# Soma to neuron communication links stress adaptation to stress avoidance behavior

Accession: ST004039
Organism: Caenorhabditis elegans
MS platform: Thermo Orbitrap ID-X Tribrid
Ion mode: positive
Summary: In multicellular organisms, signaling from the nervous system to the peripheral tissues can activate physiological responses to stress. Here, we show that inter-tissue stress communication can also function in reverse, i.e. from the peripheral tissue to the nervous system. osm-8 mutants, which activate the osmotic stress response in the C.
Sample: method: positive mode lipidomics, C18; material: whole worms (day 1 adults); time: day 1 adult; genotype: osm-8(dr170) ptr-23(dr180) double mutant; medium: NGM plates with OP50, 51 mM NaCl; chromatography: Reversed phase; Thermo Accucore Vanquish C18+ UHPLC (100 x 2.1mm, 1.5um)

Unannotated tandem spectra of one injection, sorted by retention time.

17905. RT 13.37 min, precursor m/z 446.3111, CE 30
88.1120 = 1000; 99.0828 = 461; 102.1279 = 854; 185.1924 = 418; 443.8380 = 482

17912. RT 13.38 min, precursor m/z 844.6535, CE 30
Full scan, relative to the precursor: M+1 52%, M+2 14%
122.9824 = 14; 184.0732 = 1000; 431.1419 = 13; 731.3506 = 12; 786.6074 = 70

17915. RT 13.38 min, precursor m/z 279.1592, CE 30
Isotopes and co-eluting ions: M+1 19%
149.0234 = 1000

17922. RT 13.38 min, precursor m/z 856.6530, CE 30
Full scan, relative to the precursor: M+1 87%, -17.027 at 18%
104.0474 = 140; 184.0735 = 1000; 536.4347 = 132; 592.2283 = 145

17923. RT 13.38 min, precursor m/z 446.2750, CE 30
85.8641 = 302; 88.1121 = 1000; 101.1363 = 276; 113.0595 = 295; 221.0880 = 386

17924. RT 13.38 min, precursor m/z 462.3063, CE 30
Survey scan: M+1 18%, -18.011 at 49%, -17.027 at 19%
78.6701 = 591; 83.1378 = 528; 85.8053 = 605; 88.1119 = 1000; 113.0591 = 686; 415.5609 = 568

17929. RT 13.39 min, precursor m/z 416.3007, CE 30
88.1118 = 1000; 91.3560 = 281; 93.1619 = 296; 150.2147 = 273

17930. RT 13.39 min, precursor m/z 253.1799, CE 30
52.8585 = 916; 71.5052 = 939; 75.2069 = 1000; 91.2203 = 859; 94.7368 = 868; 104.6628 = 801

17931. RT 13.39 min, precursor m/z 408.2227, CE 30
97.0651 = 1000; 163.9532 = 836; 208.2515 = 788; 364.3452 = 947

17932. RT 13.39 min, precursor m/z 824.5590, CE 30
124.9995 = 20; 184.0732 = 1000; 185.0758 = 10

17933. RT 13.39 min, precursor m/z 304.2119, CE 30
60.5516 = 878; 74.4428 = 893; 141.0894 = 929; 166.0724 = 1000; 220.0878 = 1000

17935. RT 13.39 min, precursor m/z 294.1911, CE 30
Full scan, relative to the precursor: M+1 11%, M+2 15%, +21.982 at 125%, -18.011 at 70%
55.8604 = 958; 68.1676 = 1000; 76.4242 = 795; 163.0538 = 1000

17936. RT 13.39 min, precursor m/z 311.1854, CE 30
50.6304 = 803; 101.2081 = 1000; 142.7381 = 952

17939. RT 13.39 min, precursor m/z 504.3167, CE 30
65.6022 = 293; 88.1120 = 1000; 90.3116 = 356; 235.1425 = 422

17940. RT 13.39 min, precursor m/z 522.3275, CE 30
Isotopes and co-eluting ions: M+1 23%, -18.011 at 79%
88.1116 = 1000; 97.0639 = 863; 123.0804 = 922; 438.7877 = 852

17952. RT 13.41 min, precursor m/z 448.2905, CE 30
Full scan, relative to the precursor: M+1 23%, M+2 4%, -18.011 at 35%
63.5437 = 133; 69.0105 = 116; 69.2527 = 126; 70.8552 = 118; 82.5504 = 131; 88.1119 = 1000

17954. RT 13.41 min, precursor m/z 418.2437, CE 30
59.0604 = 908; 61.8894 = 540; 74.0962 = 588; 88.1119 = 1000; 101.0596 = 616

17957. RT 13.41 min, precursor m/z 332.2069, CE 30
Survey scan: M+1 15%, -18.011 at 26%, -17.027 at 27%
50.6443 = 685; 63.6681 = 707; 88.1117 = 1000; 111.5888 = 670; 155.6532 = 684; 162.3361 = 679; 246.5637 = 763

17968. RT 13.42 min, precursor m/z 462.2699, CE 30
59.0603 = 422; 88.1119 = 1000; 102.1274 = 675; 178.8642 = 318; 244.2547 = 359; 368.8736 = 389

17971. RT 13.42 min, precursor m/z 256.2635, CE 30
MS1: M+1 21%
50.6741 = 187; 70.3894 = 213; 87.5326 = 208; 162.4038 = 212; 173.4975 = 261; 256.2630 = 1000

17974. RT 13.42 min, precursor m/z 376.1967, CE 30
59.0604 = 693; 88.1121 = 913; 97.0649 = 1000; 113.0610 = 551; 325.1000 = 526

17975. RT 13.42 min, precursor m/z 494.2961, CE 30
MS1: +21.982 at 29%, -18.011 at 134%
53.1531 = 821; 71.7084 = 838; 147.2143 = 851; 147.5414 = 789; 148.3692 = 853; 170.4871 = 771; 182.6386 = 904; 193.7538 = 1000; 234.5466 = 792; 295.5457 = 979

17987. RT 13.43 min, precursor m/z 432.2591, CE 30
70.6353 = 234; 88.1121 = 1000; 119.0864 = 267; 122.2987 = 254; 355.2815 = 382

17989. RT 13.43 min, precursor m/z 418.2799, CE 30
68.0557 = 689; 74.0964 = 968; 137.0953 = 1000; 158.1607 = 821; 326.8531 = 750

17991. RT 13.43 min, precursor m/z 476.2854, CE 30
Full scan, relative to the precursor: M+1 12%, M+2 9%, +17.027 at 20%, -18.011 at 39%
59.0598 = 1000; 128.0945 = 851; 155.4071 = 880; 208.2690 = 869

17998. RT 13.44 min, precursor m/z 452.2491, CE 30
69.7834 = 555; 71.6501 = 549; 133.0855 = 1000; 239.1494 = 948; 257.0461 = 620

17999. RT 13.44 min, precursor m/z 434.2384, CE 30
87.3550 = 515; 88.1121 = 1000; 97.0650 = 576; 109.0655 = 565; 109.8129 = 552

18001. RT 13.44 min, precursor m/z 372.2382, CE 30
50.3380 = 261; 74.0960 = 262; 88.1122 = 1000; 135.5985 = 288; 161.3043 = 254; 177.7446 = 299; 348.5249 = 286

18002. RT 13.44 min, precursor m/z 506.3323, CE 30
66.3920 = 430; 71.6587 = 414; 88.1119 = 1000; 135.5928 = 413; 215.5097 = 461; 326.0658 = 434

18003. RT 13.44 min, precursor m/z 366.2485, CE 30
51.4851 = 917; 51.6255 = 782; 55.2895 = 861; 90.9480 = 883; 93.0383 = 1000; 103.7445 = 891
